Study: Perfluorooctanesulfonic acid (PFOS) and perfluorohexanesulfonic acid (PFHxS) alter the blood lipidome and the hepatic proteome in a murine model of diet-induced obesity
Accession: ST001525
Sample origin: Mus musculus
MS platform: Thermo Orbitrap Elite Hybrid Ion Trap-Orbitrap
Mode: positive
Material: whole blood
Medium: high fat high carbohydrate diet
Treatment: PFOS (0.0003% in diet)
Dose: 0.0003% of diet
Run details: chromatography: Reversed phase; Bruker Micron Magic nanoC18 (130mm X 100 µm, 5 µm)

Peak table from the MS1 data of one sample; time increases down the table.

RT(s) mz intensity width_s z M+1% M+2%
1489 436.775 3.4e3 12 - - -
1489 602.322 3.3e3 32 - - -
1489 913.521 2.0e3 51 - - -
1489 447.766 1.6e3 17 - - -
1489 957.547 1.5e3 51 - - -
1489 596.286 1.4e3 42 - - -
1489 445.288 1.4e3 10 - - -
1489 439.253 1.2e3 10 - - -
1489 935.503 1.2e3 64 - - -
1489 607.277 1.0e3 46 - - -
1489 358.070 8.1e2 63 - - -
1493 428.262 2.0e3 14 2 45 -
1493 721.351 1.4e3 14 3 122 -
1493 450.244 1.3e3 10 - - -
1494 632.848 1.2e3 32 - - -
1496 624.335 4.5e3 21 1 22 -
1496 626.812 3.9e3 26 2 55 -
1496 607.308 3.5e3 42 2 56 -
1496 413.077 3.1e3 45 1 43 -
1496 635.326 2.6e3 33 2 55 -
1496 637.803 1.7e3 26 - - -
1496 624.837 1.5e3 60 2 65 -
1496 629.290 1.4e3 43 - - -
1496 392.212 1.3e3 139 - - -
1496 544.118 1.0e3 144 - - -
1496 395.204 8.9e2 248 - - -
1501 478.785 5.3e3 16 2 37 -
1501 470.272 4.0e3 16 2 50 -
1501 615.822 3.6e3 27 2 46 -
1501 640.281 2.8e3 23 2 56 -
1501 489.777 2.8e3 18 2 45 -
1501 492.254 2.7e3 18 - - -
1501 483.257 2.6e3 111 - - -
1501 618.299 2.0e3 17 2 45 -
1501 432.090 1.5e3 33 - - -
1501 489.246 1.0e3 25 - - -
1505 608.317 6.7e3 17 2 48 -
1505 481.263 2.5e3 20 - - -
1505 487.299 2.2e3 20 2 54 -
1505 679.312 9.9e2 32 - - -
1507 428.891 7.9e3 16 - - -
1507 434.882 5.6e3 16 - - -
1507 452.870 3.3e3 25 - - -
1507 454.867 3.2e3 18 - - -
1507 456.864 1.6e3 25 - - -
1507 389.251 1.3e3 16 - - -
1507 436.880 9.0e2 46 - - -
1507 447.346 8.9e2 17 - - -
1507 361.032 8.1e2 25 - - -
1510 616.303 9.0e2 26 - - -
1510 481.241 8.9e2 205 - - -
1512 458.788 3.0e3 11 2 45 -
1512 450.275 2.7e3 11 2 57 -
1512 640.312 1.3e3 44 - - -
1512 469.779 1.3e3 11 - - -
1512 461.266 1.1e3 9 - - -
1514 646.850 2.6e3 38 - - -
1514 654.861 1.8e3 32 - - -
1514 472.257 1.3e3 16 - - -
1514 631.278 9.1e2 24 - - -
1516 648.826 2.9e3 44 1 26 -
1516 662.294 2.0e3 26 2 63 -
1516 659.817 1.6e3 29 2 58 -
1516 657.841 1.4e3 35 - - -
1516 620.287 8.6e2 14 - - -
1519 633.840 1.1e4 22 2 50 -
1519 629.321 3.9e3 30 2 71 -
1519 637.835 3.5e3 33 2 73 -
1519 514.267 1.5e3 26 - - -
1519 422.582 1.1e3 16 - - -
1519 640.814 8.7e2 35 - - -
1519 367.209 8.1e2 69 - - -
1521 646.348 3.6e3 29 1 40 -
1523 1001.574 1.4e3 60 - - -
1523 503.277 1.1e3 22 2 57 -
1523 638.316 9.8e2 11 - - -
1523 1045.600 8.6e2 66 - - -
1524 500.799 4.2e3 11 2 45 -
1524 492.285 2.4e3 15 2 66 -
1524 511.789 2.0e3 15 2 56 -
1524 509.312 1.6e3 13 2 56 -
1526 630.330 4.7e3 17 2 56 -
1526 657.339 2.7e3 29 1 28 -
1526 649.327 2.2e3 50 - - -
1526 634.843 1.1e3 42 - - -
1526 651.304 9.4e2 50 - - -
1526 656.808 9.1e2 23 - - -
1527 673.317 9.5e2 49 2 98 -
1529 489.314 1.4e3 13 - - -
1529 381.225 1.2e3 54 - - -
1531 480.801 3.8e3 13 - - -
1531 472.288 3.2e3 10 - - -
1531 776.040 1.6e3 18 3 89 -
1531 491.792 1.6e3 13 - - -
1531 678.821 1.1e3 34 - - -
1531 481.303 1.1e3 17 - - -
1536 655.351 1.3e4 18 2 72 -
1536 651.334 3.7e3 28 2 69 -
1536 659.848 3.2e3 44 2 82 -
1536 679.352 2.4e3 33 2 66 -
1536 684.307 2.2e3 13 - - -
1536 681.830 2.1e3 18 2 58 -
1536 676.874 1.6e3 24 2 50 -
1536 664.282 1.2e3 18 - - -
1539 652.343 3.3e3 17 2 72 -
1539 668.361 3.2e3 40 2 76 -
1539 670.839 3.2e3 25 2 56 -
1539 444.564 1.7e3 27 3 47 -
1539 422.582 1.5e3 24 3 115 -
1539 428.257 1.4e3 10 - - -
1539 435.585 1.2e3 14 - - -
1539 661.804 1.1e3 24 - - -
1539 429.909 1.0e3 23 - - -
1539 437.571 9.2e2 14 - - -
1539 653.291 9.2e2 40 2 91 -
1539 700.835 8.9e2 25 - - -
1539 644.778 8.5e2 30 - - -
1539 433.933 8.3e2 14 - - -
1540 522.811 2.0e3 16 - - -
1540 514.298 1.5e3 16 2 81 -
1540 662.325 1.4e3 24 2 66 -
1540 531.325 1.1e3 8 - - -
1547 703.843 1.3e3 40 - - -
1547 513.805 1.3e3 13 - - -
1547 706.321 1.0e3 36 2 61 -
1550 673.348 3.4e3 39 1 50 -
1550 502.814 3.4e3 11 - - -
1550 494.301 2.8e3 14 2 35 -
1550 450.260 1.5e3 16 3 74 -
1550 511.328 1.4e3 11 - - -
1550 698.887 1.4e3 38 2 55 -
1550 701.867 1.4e3 34 2 69 -
1550 683.818 1.4e3 18 2 42 -
1550 686.295 1.4e3 19 - - -
1550 503.316 8.8e2 12 - - -
1553 666.373 1.3e4 16 2 53 -
1553 677.364 7.0e3 16 2 75 -
1553 692.852 2.7e3 32 2 67 -
1553 457.588 1.1e3 35 - - -
1553 672.826 1.0e3 24 - - -
1553 448.608 1.0e3 15 - - -
1553 666.791 9.3e2 29 - - -
1553 455.936 9.0e2 34 3 123 -
1556 681.861 2.9e3 49 2 95 -
1556 690.374 2.8e3 43 2 79 -
1556 459.240 1.5e3 15 3 113 -
1556 608.316 1.0e3 32 - - -
1556 457.234 9.8e2 15 - - -
1557 437.257 2.8e3 22 3 71 -
1557 442.933 2.1e3 15 3 82 -
1557 444.585 2.1e3 17 3 56 -
1557 451.912 1.3e3 15 3 58 -
1557 704.345 1.3e3 24 - - -
1557 684.339 1.0e3 61 2 104 -
1557 695.329 9.9e2 37 - - -
1559 673.849 2.3e3 41 - - -
1559 701.365 2.3e3 22 - - -
1559 544.825 2.2e3 14 - - -
1559 664.314 1.1e3 22 2 63 -
1559 686.797 9.8e2 14 - - -
1559 667.292 8.5e2 19 - - -
1560 675.304 1.2e3 25 2 78 -
1560 720.901 9.8e2 47 - - -
1562 536.311 1.4e3 17 - - -
1566 688.386 6.2e3 17 2 79 -
1566 464.936 1.7e3 17 3 81 -
1568 699.377 4.7e3 13 2 55 -
1568 451.933 3.5e3 16 3 85 -
1568 516.314 2.8e3 11 2 47 -
1568 457.608 2.8e3 17 3 82 -
1568 695.361 2.7e3 36 1 42 -
1568 524.827 2.6e3 11 2 93 -
1568 714.865 2.3e3 33 2 59 -
1568 533.340 1.5e3 13 2 70 -
1569 696.900 1.1e4 14 2 53 -
1569 694.422 9.9e3 16 2 67 -
1569 712.387 2.8e3 27 2 64 -
1569 459.260 2.6e3 17 3 80 -
1569 723.378 2.3e3 14 2 55 -
1569 703.874 2.2e3 33 2 89 -
1569 473.915 2.0e3 12 3 72 -
1569 527.305 1.7e3 10 - - -
1569 535.818 1.5e3 13 2 62 -
1569 470.611 1.3e3 19 3 88 -
1569 466.588 1.3e3 9 3 67 -
1569 725.856 1.1e3 47 - - -
1569 493.219 1.0e3 29 - - -
1572 463.284 1.5e3 14 3 88 -
1572 538.296 1.2e3 10 2 40 -
1572 706.352 1.1e3 38 - - -
1572 484.260 8.9e2 51 - - -
1573 472.263 1.1e3 36 3 120 -
1573 706.333 8.8e2 14 - - -
1574 695.862 1.8e3 28 - - -
1574 662.294 1.5e3 12 2 44 -
1574 697.317 1.2e3 27 2 87 -
1576 708.308 1.5e3 20 2 65 -
1576 677.813 1.3e3 14 - - -
1576 686.327 1.3e3 24 2 45 -
1576 694.840 1.2e3 21 - - -
1577 669.300 1.0e3 28 - - -
1579 688.804 1.1e3 16 - - -
1580 699.409 1.0e4 16 2 75 -
1580 707.922 8.9e3 16 2 78 -
1580 718.913 5.2e3 16 2 66 -
1580 472.284 3.7e3 13 3 51 -
1580 710.399 3.1e3 16 2 86 -
1580 479.611 2.3e3 12 3 73 -
1580 477.959 1.5e3 23 3 85 -
1583 716.435 5.7e3 16 2 64 -
1583 466.608 3.8e3 19 3 80 -
1583 409.220 2.2e3 328 - - -
1583 721.390 2.1e3 36 2 84 -
1583 717.374 1.8e3 29 2 79 -
1583 353.222 8.8e2 21 - - -
1583 481.597 8.6e2 26 - - -
1586 546.840 4.0e3 9 2 62 -
1586 555.354 3.1e3 9 2 41 -
1586 538.327 2.7e3 10 2 56 -
1586 481.263 2.4e3 28 - - -
1586 557.831 2.2e3 9 - - -
1586 473.935 2.1e3 20 3 59 -
1586 725.887 1.8e3 20 2 70 -
1586 734.400 1.7e3 36 2 81 -
1586 486.938 1.6e3 20 3 64 -
1586 736.878 1.5e3 25 2 62 -
1586 742.914 1.2e3 16 - - -
1586 417.209 1.1e3 13 - - -
1586 483.634 1.0e3 12 3 74 -
1586 728.365 9.7e2 12 2 75 -
1586 582.103 9.1e2 90 - - -
1586 486.584 8.0e2 15 3 67 -
1588 485.621 1.4e3 26 - - -
1588 745.391 1.3e3 24 - - -
1588 730.826 1.0e3 62 - - -
1588 747.869 9.2e2 30 2 73 -
1588 549.318 8.0e2 10 - - -
1589 467.262 1.6e3 280 - - -
1589 488.924 1.2e3 37 - - -
1592 738.950 1.5e3 20 2 46 -
1592 719.331 1.2e3 27 - - -
1592 500.296 1.1e3 21 - - -
1592 743.403 1.1e3 27 - - -
1592 716.853 1.0e3 20 2 71 -
1594 721.422 5.2e3 18 2 75 -
1594 481.284 3.4e3 16 3 92 -
1594 486.959 2.5e3 18 3 80 -
1594 488.611 1.6e3 27 3 88 -
1594 730.321 1.2e3 20 - - -
1594 710.817 9.1e2 21 - - -
1596 729.935 4.1e3 18 2 72 -
1596 740.926 2.3e3 20 2 81 -
1596 503.266 2.1e3 16 - - -
1596 732.413 1.7e3 16 2 67 -
1596 494.287 1.6e3 25 3 74 -
1596 684.308 1.2e3 20 2 63 -
1596 747.901 1.1e3 43 2 75 -
1596 691.313 1.1e3 39 2 63 -
1596 469.105 9.4e2 46 - - -
1596 699.826 8.2e2 21 - - -
1598 738.448 2.4e3 18 1 29 -
1598 727.844 1.5e3 39 2 75 -
1598 501.614 1.5e3 15 3 67 -
1598 739.387 1.4e3 21 2 75 -
1598 499.962 1.3e3 33 - - -
1598 708.340 1.2e3 32 2 59 -
1599 577.367 2.1e3 12 2 65 -
1599 492.635 1.7e3 18 3 65 -
1599 485.287 1.5e3 36 - - -
1599 571.331 1.0e3 9 - - -
1602 413.077 3.1e3 35 1 29 -
1602 568.854 3.1e3 12 2 43 -
1602 560.340 2.7e3 10 2 60 -
1602 579.844 2.5e3 9 - - -
1602 488.590 2.2e3 16 - - -
1602 523.114 2.0e3 45 - - -
1602 503.600 1.2e3 28 3 51 -
1602 465.246 1.1e3 51 - - -
1602 363.178 9.5e2 60 - - -
1602 522.570 8.7e2 28 - - -
1602 496.273 8.3e2 15 - - -
1604 508.962 1.6e3 24 3 66 -
1604 762.939 1.2e3 32 - - -
1604 502.303 1.0e3 15 - - -
1604 516.289 8.8e2 42 - - -
1607 428.891 4.2e3 7 - - -
1607 495.959 3.0e3 15 3 69 -
1607 501.635 1.6e3 27 3 121 -
1607 514.637 1.1e3 26 - - -
1607 754.425 8.3e2 13 - - -
1609 503.286 1.2e3 31 3 84 -
1609 507.310 1.1e3 31 3 74 -
1610 743.435 2.5e3 15 2 64 -
1610 751.948 1.9e3 15 2 78 -
1610 760.461 8.9e2 35 2 87 -
1612 741.344 1.0e3 26 - - -
1612 517.941 9.9e2 49 - - -
1612 560.131 9.2e2 16 - - -
1612 713.326 9.0e2 23 - - -
1613 721.839 8.8e2 41 - - -
1613 738.866 8.4e2 18 2 67 -
1615 730.353 8.5e2 17 - - -
1616 590.867 2.2e3 14 2 54 -
1616 599.380 1.3e3 12 2 53 -
1616 749.857 9.6e2 46 2 62 -
1616 773.961 8.6e2 13 2 81 -
1618 510.634 2.0e3 31 - - -
1618 582.353 1.7e3 12 2 90 -
1618 601.858 1.3e3 7 - - -
1618 516.310 1.1e3 24 3 102 -
1618 494.621 9.1e2 10 - - -
1619 452.870 3.2e3 9 - - -
1621 356.073 3.7e3 16 - - -
1621 529.313 1.4e3 42 - - -
1621 441.072 1.0e3 26 - - -
1622 676.013 9.5e2 29 3 111 -
1622 765.448 9.1e2 12 - - -
1622 481.064 8.3e2 22 - - -
1622 523.637 8.3e2 28 - - -
1623 510.969 1.5e3 15 - - -
1623 432.090 1.2e3 7 - - -
1625 414.061 1.5e3 25 - - -
1626 1013.516 1.5e3 26 2 89 -
1628 672.911 1.0e3 22 - - -
1628 1014.519 8.8e2 18 - - -
1629 518.275 9.8e2 57 - - -
1632 432.885 1.2e4 9 - - -
1632 452.870 4.1e3 9 - - -
1632 454.867 3.6e3 21 - - -
1632 450.873 2.5e3 22 - - -
1632 612.880 2.3e3 12 2 50 -
1632 456.864 1.4e3 34 - - -
1632 459.239 1.4e3 19 3 60 -
1632 604.367 1.2e3 13 - - -
1632 530.985 8.2e2 43 3 77 -
1635 428.891 7.7e3 9 - - -
1635 434.882 5.5e3 9 - - -
1635 431.092 2.1e3 154 - - -
1635 621.393 8.1e2 10 - - -
1638 584.152 1.4e3 18 - - -
1638 525.310 9.9e2 28 3 90 -
1640 539.985 1.1e3 26 - - -
1640 413.073 1.0e3 47 - - -
1643 451.230 8.4e2 43 - - -
1644 374.102 9.4e2 25 - - -
1646 634.893 1.5e3 13 2 54 -
1646 469.329 1.4e3 30 - - -
1646 626.379 1.1e3 9 2 58 -
1646 532.616 9.4e2 56 3 80 -
1650 473.915 1.5e3 17 3 45 -
1654 559.131 8.0e3 6 - - -
1654 1074.306 2.0e3 12 - - -
1654 1260.327 1.6e3 22 - - -
1654 503.266 1.0e3 11 - - -
1654 469.277 1.0e3 63 - - -
1655 523.278 9.5e2 18 - - -
1656 367.209 1.6e3 58 - - -
1656 699.879 9.6e2 33 - - -
1658 665.419 8.1e2 12 - - -
1661 606.828 1.2e3 18 2 76 -
1661 656.906 1.0e3 12 2 63 -
1661 509.874 8.2e2 75 - - -
1662 559.131 6.8e3 6 - - -
1662 1037.270 4.8e3 6 1 88 78
1662 815.214 2.6e3 19 1 70 57
1662 1185.308 2.5e3 19 1 116 -
1662 1112.290 2.1e3 21 - - -
1662 1261.326 2.1e3 19 1 63 -
1662 850.251 2.1e3 6 - - -
1662 1073.308 1.7e3 7 - - -
1662 1114.287 1.7e3 12 1 44 -
1662 1220.345 1.4e3 7 - - -
1662 964.252 1.3e3 24 1 92 -
1662 522.114 8.9e2 51 - - -
1662 889.233 8.6e2 21 - - -
1662 891.232 8.4e2 17 - - -
1665 499.251 8.4e2 57 - - -
1667 1113.288 1.9e3 29 - - -
1667 367.269 1.2e3 28 - - -
1668 730.827 8.3e2 78 - - -
1671 430.888 1.1e4 9 1 12 98
1671 389.251 6.0e3 28 - - -
1671 428.891 5.9e3 9 - - -
1671 452.870 2.7e3 9 - - -
1671 464.894 8.7e2 60 - - -
1672 432.091 7.2e3 26 1 13 -
1672 434.882 4.5e3 9 - - -
1672 450.873 1.8e3 7 - - -
1672 464.150 9.5e2 44 - - -
1677 390.254 1.4e3 31 - - -
1681 736.843 1.1e3 80 - - -
1681 838.838 9.7e2 56 - - -
1685 379.209 1.6e3 32 - - -
1686 428.891 5.9e3 12 - - -
1686 452.870 4.5e3 9 - - -
1686 454.867 4.3e3 9 - - -
1686 434.882 3.9e3 9 - - -
1686 450.873 2.6e3 9 - - -
1686 456.864 1.7e3 8 - - -
1693 385.147 1.4e3 14 - - -
